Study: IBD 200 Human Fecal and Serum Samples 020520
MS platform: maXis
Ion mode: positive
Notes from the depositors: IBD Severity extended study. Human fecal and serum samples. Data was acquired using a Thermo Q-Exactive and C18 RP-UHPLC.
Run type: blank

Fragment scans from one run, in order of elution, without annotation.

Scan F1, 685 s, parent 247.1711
m/z (Th);Intensity
165.110;129
149.088;67
148.089;120
125.093;67
124.086;999
107.060;95
83.058;54
66.033;110

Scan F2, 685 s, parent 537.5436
m/z (Th);Intensity
312.324;34
300.305;29
299.302;163
284.284;29
283.278;190
282.275;999
281.292;133

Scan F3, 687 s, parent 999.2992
m/z (Th);Intensity
505.096;72
503.099;146
447.106;185
446.116;210
445.114;732
431.086;140
430.081;285
429.081;402
374.089;75
373.094;359
372.094;440
371.097;929
359.024;170
357.060;178
356.069;258
355.065;999
300.060;76
299.058;166
297.084;71
281.053;69
239.090;102
223.060;269

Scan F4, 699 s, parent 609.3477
m/z (Th);Intensity
607.316;999
355.060;714
247.127;461
195.096;461
181.082;402
123.040;396
111.116;383

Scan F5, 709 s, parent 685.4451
m/z (Th);Intensity
683.436;999

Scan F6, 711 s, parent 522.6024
m/z (Th);Intensity
520.555;749
360.337;724
211.097;712
195.094;999
138.063;724

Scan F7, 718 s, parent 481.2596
m/z (Th);Intensity
479.236;999
478.277;414
295.149;434
249.105;482
239.085;489
235.124;482
209.073;455
123.036;586
121.060;441

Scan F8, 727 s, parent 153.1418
m/z (Th);Intensity
138.108;85
137.106;221
136.081;95
125.108;398
124.100;147
123.090;150
111.090;615
108.077;95
99.091;123
98.083;447
96.080;999
83.061;126
81.046;62
80.056;62
69.070;88

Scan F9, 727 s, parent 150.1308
m/z (Th);Intensity
138.113;42
135.102;80
134.094;76
132.079;45
125.107;113
122.097;204
120.079;95
111.091;236
108.075;68
107.072;999
106.063;426
98.083;61
97.075;40
96.081;138
94.064;161
93.055;65
92.048;97
91.054;35
79.053;56
69.069;58
64.928;115

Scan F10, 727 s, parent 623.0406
m/z (Th);Intensity
620.658;71
602.019;79
558.003;324
541.001;196
540.001;999
477.984;218
475.982;133
455.983;72
413.975;87
395.960;77
393.969;182
391.961;70
353.959;61
351.952;94
331.953;134
292.919;63
226.950;303
218.920;69
216.922;307
207.949;73
158.962;123
121.013;63

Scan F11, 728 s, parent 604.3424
m/z (Th);Intensity
602.319;184
601.326;604
600.982;265
404.906;227
342.867;170
336.918;225
243.938;170
226.953;302
216.924;363
206.891;219
200.952;999
198.910;187

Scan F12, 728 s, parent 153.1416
m/z (Th);Intensity
138.111;141
137.105;158
125.105;788
124.098;111
123.090;252
122.094;78
116.059;90
112.097;139
111.090;940
109.077;55
108.075;129
107.067;61
106.065;66
99.087;92
98.083;491
97.077;129
96.080;999
83.059;167
81.043;51
80.047;66
79.055;105
69.070;116

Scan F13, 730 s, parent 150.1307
m/z (Th);Intensity
135.103;87
134.096;60
133.076;30
125.107;69
123.091;43
122.096;205
121.088;28
120.081;143
112.100;40
111.092;161
108.077;75
107.073;999
106.065;433
98.084;152
96.080;232
94.065;35
92.049;164
91.056;31
84.069;33
80.050;62
79.055;56
64.927;28

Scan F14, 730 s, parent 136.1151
m/z (Th);Intensity
136.113;79
134.096;43
121.089;999
120.081;610
108.082;88
106.064;299
93.072;69
93.057;150
92.049;87
80.058;37
79.055;191
77.039;86
65.039;54
64.927;97

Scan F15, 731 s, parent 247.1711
m/z (Th);Intensity
165.114;47
148.088;171
125.091;65
124.088;999
107.062;112
83.061;75
66.035;25

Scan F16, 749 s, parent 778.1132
m/z (Th);Intensity
648.589;41
644.006;53
622.025;63
158.088;120
157.084;999
157.049;103
